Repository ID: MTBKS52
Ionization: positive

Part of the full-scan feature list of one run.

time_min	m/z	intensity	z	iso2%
7.69	485.236	1.6e2	1	41
7.69	271.082	1.4e2	-	-
7.70	482.225	6.9e2	1	15
7.70	179.136	5.6e2	-	-
7.70	161.127	4.7e2	-	-
7.70	279.089	1.6e2	-	-
7.70	180.145	1.1e2	-	-
7.70	237.142	1.1e2	-	-
7.70	197.151	2.1e2	1	-
7.85	158.959	1.6e2	-	-
7.94	549.296	2.6e2	1	9
7.95	567.310	1.2e2	-	-
7.95	638.233	8.5e1	-	-
8.36	128.949	7.4e1	-	-
9.07	409.156	2.9e2	-	-
9.07	466.221	9.5e1	-	-
9.07	387.173	8.9e2	1	6
9.07	404.205	1.3e2	-	-
9.07	105.067	1.1e2	-	-
9.07	795.318	8.4e1	-	-
9.07	121.063	8.4e1	-	-
9.08	418.218	2.3e2	-	-
9.08	432.234	1.6e2	1	-
9.09	410.162	9.4e1	-	-
9.64	113.962	7.7e1	-	-
10.22	337.233	9.6e1	-	-
10.33	158.960	1.1e2	-	-
10.36	381.257	9.7e1	-	-
10.51	699.347	2.9e2	1	-
10.51	353.266	2.6e2	1	-
10.51	694.396	1.5e2	-	-
10.51	730.280	1.2e2	-	-
10.52	699.351	2.8e2	1	-
10.60	476.271	2.0e2	-	-
10.65	518.316	6.9e2	1	8
10.70	353.265	1.6e2	-	-
10.89	277.213	7.4e1	-	-
11.06	333.241	8.5e1	-	-
11.19	521.338	1.1e2	-	-
11.37	333.239	1.3e2	-	-
11.37	333.243	1.2e2	-	-
11.37	527.227	9.9e1	-	-
11.38	527.235	1.0e2	-	-
11.39	478.287	5.0e2	1	-
11.39	487.240	2.1e2	1	-
11.40	469.228	1.0e2	-	-
11.41	335.251	7.9e1	-	-
11.45	520.331	1.5e3	1	-
11.50	335.260	7.5e1	1	-
11.52	353.264	2.0e2	-	-
11.53	537.297	2.3e2	1	-
11.56	335.255	8.7e1	-	-
11.59	479.289	8.1e1	-	-
11.97	335.271	9.7e1	-	-
11.97	445.309	8.9e1	-	-
11.98	313.234	7.8e1	-	-
11.99	401.283	1.5e2	-	-
12.00	357.257	1.5e2	1	-
12.00	401.285	1.5e2	1	-
12.12	496.335	2.9e2	1	-
13.49	311.255	1.1e2	1	-
13.64	139.988	7.8e1	-	-
13.68	139.985	7.8e1	-	-
13.90	139.987	8.8e1	-	-
14.29	733.438	9.6e1	1	-
14.31	184.983	8.2e1	-	-
14.38	447.245	2.8e2	-	-
14.38	539.186	1.1e2	-	-
14.40	465.256	2.7e2	-	-
14.48	448.251	7.6e1	-	-
14.49	539.180	9.9e1	-	-
14.53	505.247	2.3e2	-	-
14.55	539.190	9.9e1	-	-
15.08	182.960	1.0e2	-	-
15.11	184.983	1.3e2	-	-
15.12	139.986	1.9e2	-	-
15.16	112.013	4.0e2	-	-
15.18	141.980	9.6e1	-	-
15.20	111.518	1.4e2	-	-
15.20	111.014	7.4e2	-	-
15.20	112.515	8.8e1	-	-
15.24	100.506	2.4e2	-	-
15.24	143.958	1.3e2	-	-
15.27	182.962	8.9e1	-	-
15.27	522.496	7.9e1	-	-
15.32	562.524	8.9e1	-	-
15.32	113.013	8.1e1	-	-
15.33	140.993	9.5e1	-	-
15.33	536.514	9.5e1	-	-
15.34	578.558	7.4e1	-	-
15.36	576.539	8.1e1	-	-
15.36	184.984	1.2e2	-	-
15.36	143.960	1.2e2	-	-
15.36	524.507	8.0e1	-	-
15.40	592.570	9.6e1	1	-
15.41	578.549	8.4e1	-	-
15.41	566.554	8.3e1	-	-
15.41	606.590	7.4e1	-	-
15.42	550.527	1.0e2	-	-
15.42	522.499	8.9e1	-	-
15.43	552.546	9.1e1	-	-
15.45	548.507	8.5e1	-	-
15.47	562.517	9.3e1	-	-
15.47	144.980	7.6e1	-	-
15.47	536.517	9.5e1	-	-
15.47	510.497	8.0e1	-	-
15.51	550.524	1.1e2	1	-
15.51	540.539	8.0e1	-	-
15.52	538.527	1.1e2	-	-
15.52	524.510	9.4e1	1	-
15.53	536.508	9.7e1	1	-
15.54	800.527	2.2e2	-	-
15.54	576.543	9.3e1	1	-
15.54	622.625	7.5e1	-	-
15.55	526.519	7.4e1	-	-
15.57	799.520	4.3e2	-	-
15.57	550.531	1.1e2	-	-
15.57	801.529	1.0e2	-	-
15.59	562.524	9.7e1	-	-
15.59	604.574	8.0e1	-	-
15.60	540.546	8.6e1	-	-
15.61	548.513	9.2e1	-	-
15.62	524.505	9.6e1	-	-
15.64	606.586	8.9e1	-	-
15.64	568.568	7.8e1	-	-
15.64	620.594	8.5e1	-	-
15.65	578.557	1.2e2	1	-
15.67	604.564	8.2e1	1	-
15.68	568.574	8.0e1	-	-
15.68	634.614	8.0e1	-	-
15.68	534.497	7.9e1	-	-
15.69	406.324	3.8e2	1	-
15.69	338.338	2.2e2	1	-
15.70	608.597	8.4e1	1	-
15.71	564.543	1.3e2	-	-
15.71	522.491	7.8e1	1	-
15.73	596.602	7.7e1	-	-
15.75	524.510	8.8e1	-	-
15.76	592.572	1.1e2	-	-
15.76	540.538	9.4e1	1	-
15.77	536.509	9.3e1	-	-
15.78	580.577	1.1e2	-	-
15.78	636.630	7.9e1	-	-
15.79	622.609	7.9e1	-	-
15.80	604.573	9.9e1	-	-
15.80	184.980	8.5e1	-	-
15.80	590.557	1.2e2	-	-
15.80	588.538	8.1e1	-	-
15.81	578.555	1.3e2	-	-
15.81	562.528	1.1e2	-	-
15.81	582.592	7.4e1	-	-
15.82	576.540	1.0e2	1	-
15.82	608.593	9.4e1	-	-
15.82	618.595	7.5e1	-	-
15.83	568.574	9.6e1	-	-
15.83	596.601	7.4e1	-	-
15.84	568.564	1.0e2	-	-
15.84	632.603	7.9e1	1	-
15.84	634.611	7.5e1	-	-
15.85	566.557	1.3e2	-	-
15.86	937.572	7.5e2	1	-
15.86	592.562	1.3e2	1	-
15.86	932.619	1.1e2	1	-
15.86	552.540	1.3e2	-	-
15.87	610.614	8.5e1	-	-
15.90	591.537	8.4e1	-	-
15.91	554.555	1.1e2	-	-
15.91	548.510	1.0e2	-	-
15.92	592.567	1.3e2	-	-
15.92	564.540	1.2e2	-	-
15.93	608.606	9.3e1	-	-
15.94	538.519	9.2e1	-	-
15.94	524.510	8.6e1	-	-
15.95	648.633	8.6e1	-	-
15.96	622.619	8.7e1	-	-
15.96	616.572	8.3e1	-	-
15.97	604.568	1.0e2	-	-
15.97	550.526	1.1e2	1	-
15.97	596.587	8.6e1	-	-
15.97	630.590	7.4e1	1	-
15.98	284.293	9.9e1	-	-
15.98	662.641	7.6e1	-	-
15.99	566.557	1.2e2	-	-
15.99	562.524	1.1e2	-	-
15.99	574.528	7.6e1	-	-
16.00	406.323	8.4e1	-	-
16.02	588.541	7.8e1	-	-
16.02	596.596	7.4e1	-	-
16.03	610.617	7.4e1	-	-
16.05	310.305	5.1e2	1	3
16.07	538.527	1.0e2	-	-
16.07	608.597	9.9e1	-	-
16.07	536.516	9.0e1	-	-
16.08	602.552	7.8e1	1	-
16.08	593.570	7.6e1	-	-
16.08	636.630	9.2e1	-	-
16.08	634.624	8.3e1	-	-
16.09	634.620	8.6e1	-	-
16.11	624.633	7.5e1	-	-
16.12	620.599	9.8e1	-	-
